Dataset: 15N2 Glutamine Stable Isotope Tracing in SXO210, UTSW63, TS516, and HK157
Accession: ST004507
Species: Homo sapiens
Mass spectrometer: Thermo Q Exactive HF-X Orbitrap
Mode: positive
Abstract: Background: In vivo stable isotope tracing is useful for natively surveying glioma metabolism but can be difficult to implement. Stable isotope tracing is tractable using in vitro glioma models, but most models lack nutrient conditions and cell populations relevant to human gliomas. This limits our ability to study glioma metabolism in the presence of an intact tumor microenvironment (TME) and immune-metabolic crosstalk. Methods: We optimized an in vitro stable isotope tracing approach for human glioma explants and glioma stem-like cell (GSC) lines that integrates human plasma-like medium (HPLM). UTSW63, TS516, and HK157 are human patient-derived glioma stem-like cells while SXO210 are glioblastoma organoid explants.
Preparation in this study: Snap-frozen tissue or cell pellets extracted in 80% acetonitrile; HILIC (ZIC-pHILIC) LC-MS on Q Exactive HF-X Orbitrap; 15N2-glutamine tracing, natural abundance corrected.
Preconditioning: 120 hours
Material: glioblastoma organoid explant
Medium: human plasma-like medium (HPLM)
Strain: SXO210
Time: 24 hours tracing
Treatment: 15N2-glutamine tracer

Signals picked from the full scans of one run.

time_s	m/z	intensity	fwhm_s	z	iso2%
131	218.211	2.6e5	17	-	-
131	369.187	2.3e5	13	-	-
131	397.180	1.7e5	26	-	-
131	478.205	1.5e5	13	-	-
132	100.075	7.1e5	17	-	-
132	524.369	3.6e5	25	-	-
132	227.211	3.4e5	16	-	-
132	467.165	2.7e5	11	-	-
132	309.125	2.2e5	10	-	-
132	316.195	2.2e5	11	-	-
132	176.128	1.9e5	10	-	-
132	248.221	1.9e5	16	-	-
132	136.061	1.8e5	14	-	-
132	258.169	1.6e5	15	-	-
132	686.391	1.5e5	25	-	-
132	288.179	1.5e5	15	-	-
132	152.047	9.9e4	9	-	-
133	89.071	6.1e5	6	-	-
133	585.372	5.3e5	14	-	-
133	541.346	3.2e5	11	-	-
133	461.179	1.7e5	9	-	-
133	302.195	1.5e5	7	-	-
133	268.099	1.2e5	21	-	-
133	231.123	1.1e5	11	-	-
133	398.398	1.1e5	6	-	-
133	380.172	1.1e5	9	-	-
133	179.063	9.2e4	7	-	-
133	77.800	7.9e4	7	-	-
134	163.148	7.2e5	9	-	-
134	227.163	3.1e5	10	-	-
134	270.217	3.1e5	14	-	-
134	111.055	2.7e5	13	-	-
134	241.235	2.3e5	11	-	-
134	343.198	2.0e5	34	-	-
134	215.138	1.9e5	24	-	-
134	186.112	1.6e5	13	-	-
134	660.466	1.5e5	13	-	-
134	412.765	1.4e5	10	-	-
134	128.107	1.2e5	9	-	-
134	212.038	1.1e5	10	-	-
134	489.313	1.0e5	7	-	-
134	443.168	1.0e5	14	-	-
135	181.158	6.0e5	8	-	-
135	192.122	5.5e5	8	-	-
135	262.200	3.4e5	13	-	-
135	138.127	3.3e5	7	-	-
135	444.175	3.1e5	10	-	-
135	127.086	2.6e5	11	-	-
135	110.096	2.1e5	11	-	-
135	453.342	1.9e5	8	-	-
135	324.164	1.7e5	11	-	-
135	216.159	1.5e5	14	-	-
135	82.065	1.2e5	14	-	-
135	183.101	1.2e5	15	-	-
135	125.096	1.1e5	18	-	-
135	213.123	1.0e5	15	-	-
135	511.326	9.0e4	11	-	-
136	271.177	4.9e5	7	-	-
136	174.112	3.8e5	7	-	-
136	98.071	2.8e5	7	-	-
136	210.185	2.3e5	21	-	-
136	477.175	2.3e5	10	-	-
136	272.170	1.9e5	9	-	-
136	388.225	1.6e5	5	-	-
136	358.221	1.6e5	14	-	-
136	693.452	1.3e5	16	-	-
136	414.320	1.1e5	9	-	-
136	246.133	8.9e4	13	-	-
136	98.984	8.8e4	7	-	-
136	131.085	7.7e4	9	-	-
138	293.190	4.9e5	18	-	-
138	131.117	4.5e5	8	-	-
138	483.140	3.8e5	15	-	-
138	246.205	3.7e5	17	-	-
138	227.138	2.3e5	7	-	-
138	586.466	2.2e5	13	-	-
138	156.138	2.1e5	18	-	-
138	423.287	1.8e5	11	-	-
138	610.574	1.7e5	11	-	-
138	327.107	1.7e5	8	-	-
138	110.060	1.4e5	21	-	-
138	204.195	1.3e5	9	-	-
138	111.091	1.3e5	10	-	-
138	742.615	1.3e5	7	-	-
138	578.336	1.0e5	7	-	-
139	202.107	6.7e5	22	-	-
139	668.616	6.5e5	9	1	-
139	178.107	5.1e5	5	-	-
139	163.050	4.7e5	7	-	-
139	190.143	4.7e5	16	-	-
139	550.626	3.8e5	15	1	-
139	159.112	3.8e5	10	-	-
139	640.585	3.7e5	13	1	-
139	212.100	3.0e5	27	-	-
139	116.070	2.9e5	14	-	-
139	600.481	2.6e5	13	-	-
139	258.242	2.6e5	15	-	-
139	459.163	2.6e5	11	-	-
139	228.122	2.5e5	9	-	-
139	556.455	2.3e5	15	-	-
139	201.086	2.2e5	8	-	-
139	586.375	2.0e5	11	-	-
139	306.263	1.9e5	8	-	-
139	355.068	1.8e5	37	-	-
139	558.434	1.5e5	9	-	-
139	254.159	1.4e5	19	-	-
140	253.154	3.7e5	8	-	-
140	230.174	3.5e5	6	-	-
140	572.450	3.3e5	14	1	-
140	542.440	3.1e5	9	-	-
140	520.330	3.0e5	15	-	-
140	281.148	2.9e5	11	-	-
140	570.471	2.7e5	16	-	-
140	608.382	2.5e5	18	-	-
140	696.647	2.1e5	23	-	-
140	110.071	1.9e5	10	-	-
140	176.091	1.4e5	43	-	-
140	194.084	1.2e5	26	-	-
140	416.226	1.1e5	15	-	-
140	252.048	1.1e5	11	-	-
140	336.108	1.1e5	9	-	-
140	235.912	1.0e5	11	-	-
140	389.256	1.0e5	8	-	-
141	209.041	5.6e5	8	-	-
141	394.175	2.9e5	30	-	-
141	638.605	2.0e5	33	-	-
141	72.044	1.8e5	10	-	-
141	90.055	1.6e5	31	-	-
141	200.088	1.5e5	6	-	-
141	382.403	1.3e5	8	-	-
141	167.100	9.1e4	15	-	-
142	115.050	6.1e5	7	-	-
142	332.316	4.0e5	10	-	-
142	232.117	3.6e5	11	-	-
142	94.929	2.6e5	6	-	-
142	160.901	2.5e5	9	-	-
142	100.112	2.4e5	37	-	-
142	231.022	2.1e5	6	-	-
142	414.214	1.9e5	7	-	-
142	167.106	1.8e5	11	-	-
142	477.308	1.5e5	19	-	-
142	268.299	1.5e5	16	-	-
142	169.133	1.4e5	15	-	-
142	257.149	1.4e5	8	-	-
142	314.340	1.3e5	10	-	-
142	305.156	1.2e5	17	-	-
142	356.279	1.1e5	11	-	-
142	382.315	1.0e5	18	-	-
143	96.044	4.5e5	11	-	-
143	104.016	3.4e5	5	-	-
143	151.115	2.9e5	23	-	-
143	354.284	2.7e5	11	-	-
143	221.084	2.6e5	18	-	-
143	170.117	1.6e5	10	-	-
143	172.152	1.3e5	39	-	-
143	332.281	9.2e4	9	-	-
143	72.491	7.5e4	6	-	-
144	332.442	2.9e5	21	-	-
144	444.403	2.7e5	10	-	-
144	380.172	1.8e5	37	-	-
144	332.370	1.2e5	8	-	-
144	332.295	1.1e5	14	-	-
144	208.127	1.1e5	16	-	-
144	170.096	9.6e4	23	-	-
146	90.091	7.1e5	32	-	-
146	271.187	1.9e5	7	-	-
146	484.787	1.8e5	7	-	-
146	616.460	1.7e5	7	-	-
146	229.140	1.5e5	21	-	-
146	228.231	1.4e5	24	-	-
146	336.146	1.2e5	23	-	-
147	344.227	6.3e5	16	-	-
147	240.268	5.6e5	11	-	-
147	327.200	3.5e5	5	-	-
147	96.922	3.1e5	23	-	-
147	78.955	3.0e5	11	-	-
147	212.237	2.7e5	31	-	-
147	212.088	2.6e5	11	-	-
147	440.357	2.5e5	18	-	-
147	212.037	1.9e5	72	-	-
147	371.226	1.4e5	8	-	-
147	366.291	1.3e5	13	-	-
147	72.081	1.2e5	10	-	-
147	398.240	1.0e5	16	-	-
147	213.112	9.9e4	7	-	-
147	239.094	9.3e4	7	-	-
148	300.200	6.0e5	10	-	-
148	283.174	5.4e5	8	-	-
148	248.058	2.4e5	31	-	-
148	274.273	2.1e5	11	-	-
148	94.065	1.7e5	49	-	-
148	213.159	1.3e5	15	-	-
148	372.185	1.2e5	19	-	-
148	155.081	1.1e5	69	-	-
149	429.087	2.2e5	18	-	-
149	186.112	1.3e5	14	-	-
149	208.107	1.2e5	9	-	-
149	210.133	9.5e4	8	-	-
149	77.857	7.9e4	22	-	-
150	463.145	2.8e5	21	-	-
